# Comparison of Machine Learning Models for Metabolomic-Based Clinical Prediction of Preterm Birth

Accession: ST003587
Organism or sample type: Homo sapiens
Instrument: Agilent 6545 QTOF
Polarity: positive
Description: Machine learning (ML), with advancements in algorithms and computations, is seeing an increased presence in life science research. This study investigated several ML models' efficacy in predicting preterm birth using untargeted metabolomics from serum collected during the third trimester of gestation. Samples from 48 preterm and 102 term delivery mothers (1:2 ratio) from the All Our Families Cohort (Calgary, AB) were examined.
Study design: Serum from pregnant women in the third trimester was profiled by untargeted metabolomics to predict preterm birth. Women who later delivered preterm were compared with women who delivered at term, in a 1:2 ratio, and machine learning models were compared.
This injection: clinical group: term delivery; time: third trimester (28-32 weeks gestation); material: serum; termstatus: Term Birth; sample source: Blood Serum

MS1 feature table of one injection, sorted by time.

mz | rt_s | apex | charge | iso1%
560.879 | 613 | 1.1e3 | 2 | 61
544.336 | 614 | 3.2e3 | 1 | 24
280.654 | 614 | 2.3e3 | 2 | 30
275.236 | 614 | 1.0e3 | - | -
359.197 | 614 | 3.2e3 | 1 | 18
563.357 | 614 | 2.5e3 | 1 | 25
200.611 | 614 | 1.6e3 | - | -
221.124 | 614 | 1.3e3 | 2 | 24
285.220 | 615 | 1.1e3 | - | -
651.457 | 615 | 1.5e3 | 1 | 42
319.223 | 615 | 2.1e3 | 1 | 22
410.254 | 615 | 7.3e2 | - | -
280.189 | 617 | 8.4e2 | - | -
424.271 | 617 | 3.7e3 | 2 | 42
265.215 | 618 | 8.8e2 | - | -
541.342 | 618 | 3.0e3 | 2 | 56
359.217 | 618 | 1.4e3 | - | -
431.314 | 618 | 7.3e2 | - | -
204.138 | 618 | 4.1e3 | 1 | 16
825.552 | 618 | 1.4e3 | - | -
387.212 | 618 | 1.3e3 | - | -
214.216 | 619 | 1.5e3 | - | -
538.866 | 619 | 1.3e3 | 2 | 49
709.468 | 619 | 9.1e2 | 1 | 40
219.174 | 619 | 7.9e2 | - | -
338.268 | 619 | 4.8e3 | 1 | 19
293.207 | 619 | 1.4e3 | - | -
421.793 | 619 | 1.0e3 | - | -
243.134 | 619 | 8.4e2 | - | -
203.599 | 619 | 7.7e2 | - | -
329.208 | 619 | 5.3e3 | 1 | 16
372.272 | 619 | 7.8e2 | - | -
271.165 | 620 | 1.0e3 | - | -
427.244 | 620 | 1.1e3 | - | -
502.288 | 621 | 1.7e3 | - | -
665.444 | 621 | 1.3e3 | 1 | 38
172.580 | 621 | 1.2e3 | 2 | 21
186.578 | 621 | 1.0e3 | - | -
265.178 | 621 | 9.1e2 | - | -
371.218 | 621 | 4.2e3 | 1 | 21
621.416 | 621 | 2.5e3 | 1 | 27
591.406 | 621 | 2.4e3 | 1 | 31
259.631 | 621 | 1.2e3 | 2 | 36
658.417 | 622 | 7.9e2 | 2 | 67
438.296 | 622 | 1.8e3 | 1 | 24
178.088 | 622 | 1.6e3 | - | -
333.166 | 622 | 1.3e3 | - | -
572.434 | 623 | 1.0e3 | 1 | 40
577.390 | 623 | 3.9e3 | 1 | 28
331.187 | 623 | 3.0e3 | 1 | 20
194.594 | 623 | 2.1e3 | 2 | 26
399.174 | 623 | 7.9e2 | - | -
240.231 | 623 | 1.1e3 | - | -
517.354 | 623 | 7.8e2 | - | -
519.331 | 624 | 3.4e3 | 2 | 54
249.184 | 624 | 2.4e3 | - | -
528.408 | 624 | 1.7e3 | 1 | 23
402.759 | 624 | 1.0e3 | - | -
531.351 | 625 | 3.1e3 | 1 | 30
285.203 | 625 | 1.6e3 | - | -
365.134 | 625 | 8.7e2 | - | -
548.377 | 625 | 2.6e3 | 1 | 27
285.152 | 625 | 2.2e3 | 2 | 31
484.382 | 625 | 2.0e3 | 1 | 28
513.340 | 625 | 1.1e3 | 1 | 31
576.408 | 625 | 1.0e3 | - | -
346.241 | 625 | 9.9e2 | - | -
263.197 | 625 | 1.5e3 | - | -
636.404 | 625 | 9.6e2 | 2 | 67
569.298 | 625 | 8.5e2 | - | -
289.640 | 626 | 2.8e3 | 2 | 31
513.244 | 626 | 8.7e2 | - | -
104.106 | 626 | 2.2e3 | - | -
516.853 | 626 | 1.4e3 | - | -
606.306 | 626 | 9.7e2 | 1 | 35
140.068 | 626 | 2.0e3 | - | -
329.171 | 626 | 1.5e3 | - | -
612.322 | 626 | 1.1e3 | 1 | 30
247.226 | 626 | 1.6e3 | - | -
290.639 | 626 | 1.0e3 | - | -
623.298 | 626 | 9.3e2 | - | -
629.313 | 626 | 7.5e2 | - | -
440.356 | 627 | 1.9e3 | 1 | 26
308.278 | 627 | 1.1e3 | - | -
336.310 | 627 | 7.8e2 | - | -
288.640 | 627 | 7.5e2 | - | -
781.526 | 627 | 1.8e3 | - | -
482.358 | 627 | 1.8e3 | 1 | 26
291.252 | 627 | 1.1e3 | - | -
396.330 | 627 | 1.2e3 | - | -
354.299 | 628 | 1.4e3 | 1 | 23
347.217 | 628 | 1.1e3 | - | -
277.214 | 628 | 9.3e2 | - | -
451.228 | 628 | 7.3e2 | - | -
402.260 | 628 | 2.3e3 | - | -
480.343 | 628 | 1.2e3 | 1 | 25
291.231 | 628 | 1.2e3 | 1 | 22
352.304 | 628 | 1.1e3 | - | -
335.278 | 628 | 8.1e2 | - | -
545.379 | 629 | 1.7e3 | 1 | 28
327.192 | 629 | 9.4e2 | - | -
353.229 | 629 | 7.5e2 | - | -
504.345 | 630 | 1.2e3 | 1 | 30
315.135 | 630 | 3.3e3 | 1 | 20
476.320 | 630 | 2.8e3 | 1 | 26
161.096 | 630 | 2.7e3 | 1 | 11
459.294 | 630 | 2.4e3 | 1 | 26
249.124 | 630 | 1.6e3 | 2 | 26
57.069 | 630 | 1.2e3 | - | -
203.106 | 630 | 1.1e3 | - | -
259.063 | 630 | 8.0e2 | - | -
575.332 | 630 | 1.7e3 | 1 | 32
277.179 | 630 | 1.4e3 | - | -
199.093 | 630 | 1.2e3 | - | -
419.275 | 630 | 7.4e2 | - | -
497.318 | 631 | 3.9e3 | 1 | 18
371.218 | 631 | 2.5e3 | 1 | 19
357.202 | 632 | 1.8e3 | 1 | 26
614.391 | 632 | 1.3e3 | 2 | 62
140.951 | 632 | 1.3e3 | - | -
497.819 | 633 | 2.0e3 | - | -
494.840 | 633 | 1.6e3 | 2 | 55
254.247 | 633 | 1.3e3 | 1 | 23
737.500 | 633 | 2.3e3 | 1 | 37
547.379 | 633 | 1.3e3 | - | -
581.366 | 634 | 8.3e2 | - | -
380.245 | 634 | 7.3e2 | 2 | 35
327.249 | 635 | 1.9e3 | 1 | 15
415.302 | 636 | 1.3e3 | 1 | 25
537.338 | 636 | 1.1e3 | 1 | 28
475.304 | 636 | 3.8e3 | 1 | 17
589.900 | 637 | 8.3e2 | - | -
592.378 | 637 | 2.0e3 | - | -
473.328 | 637 | 8.3e2 | - | -
475.806 | 637 | 2.0e3 | - | -
333.239 | 637 | 1.3e3 | 1 | 25
493.311 | 637 | 1.2e3 | 1 | 36
401.265 | 638 | 4.8e3 | - | -
365.134 | 638 | 4.0e3 | 1 | 17
317.208 | 638 | 3.9e3 | - | -
361.233 | 638 | 1.7e3 | - | -
355.223 | 638 | 1.5e3 | 1 | 30
449.286 | 638 | 1.1e3 | 1 | 37
396.309 | 638 | 2.5e3 | 1 | 27
472.827 | 638 | 1.5e3 | - | -
405.259 | 638 | 1.3e3 | 1 | 28
368.278 | 639 | 3.3e3 | 1 | 18
399.198 | 639 | 2.5e3 | 1 | 28
592.879 | 639 | 1.1e3 | 2 | 41
335.182 | 639 | 3.8e3 | 1 | 22
318.210 | 639 | 8.3e2 | - | -
236.164 | 639 | 1.9e3 | - | -
101.950 | 639 | 1.4e3 | - | -
262.143 | 640 | 4.3e3 | 1 | 17
199.093 | 640 | 2.9e3 | 2 | 29
399.249 | 640 | 2.5e3 | 1 | 19
464.312 | 640 | 1.1e3 | - | -
300.089 | 640 | 8.6e2 | - | -
161.096 | 640 | 1.5e3 | - | -
296.153 | 640 | 1.4e3 | 2 | 33
259.063 | 640 | 8.1e2 | - | -
142.976 | 641 | 1.2e3 | - | -
299.197 | 641 | 1.0e3 | - | -
693.474 | 641 | 2.0e3 | - | -
567.887 | 641 | 9.4e2 | - | -
289.214 | 642 | 8.8e2 | - | -
283.223 | 642 | 2.3e3 | 1 | 17
293.174 | 643 | 9.6e2 | - | -
307.224 | 643 | 7.7e2 | - | -
70.991 | 643 | 1.8e3 | - | -
311.197 | 644 | 1.1e3 | - | -
337.161 | 644 | 1.0e3 | - | -
570.364 | 644 | 2.0e3 | 2 | 63
91.007 | 644 | 1.3e3 | - | -
371.275 | 644 | 1.1e3 | - | -
332.137 | 645 | 8.4e2 | - | -
453.291 | 645 | 3.4e3 | 2 | 45
465.244 | 645 | 9.5e2 | - | -
373.233 | 646 | 6.2e3 | - | -
91.504 | 646 | 3.7e3 | - | -
450.814 | 646 | 1.1e3 | 2 | 58
325.212 | 646 | 2.4e3 | 1 | 18
333.239 | 647 | 3.2e3 | 1 | 19
281.171 | 647 | 2.6e3 | 1 | 16
508.374 | 647 | 1.2e3 | - | -
335.124 | 648 | 1.4e3 | - | -
323.196 | 649 | 1.6e3 | 1 | 18
548.853 | 649 | 1.3e3 | - | -
367.186 | 649 | 8.8e2 | - | -
567.348 | 649 | 8.3e2 | - | -
548.352 | 650 | 2.4e3 | - | -
69.994 | 650 | 4.7e3 | - | -
157.083 | 650 | 1.2e3 | - | -
236.164 | 650 | 7.3e2 | - | -
295.166 | 651 | 2.8e3 | 1 | 16
545.874 | 651 | 1.2e3 | 2 | 60
409.197 | 651 | 2.1e3 | 1 | 24
124.964 | 651 | 1.1e3 | - | -
643.411 | 651 | 7.5e2 | - | -
649.447 | 653 | 1.3e3 | - | -
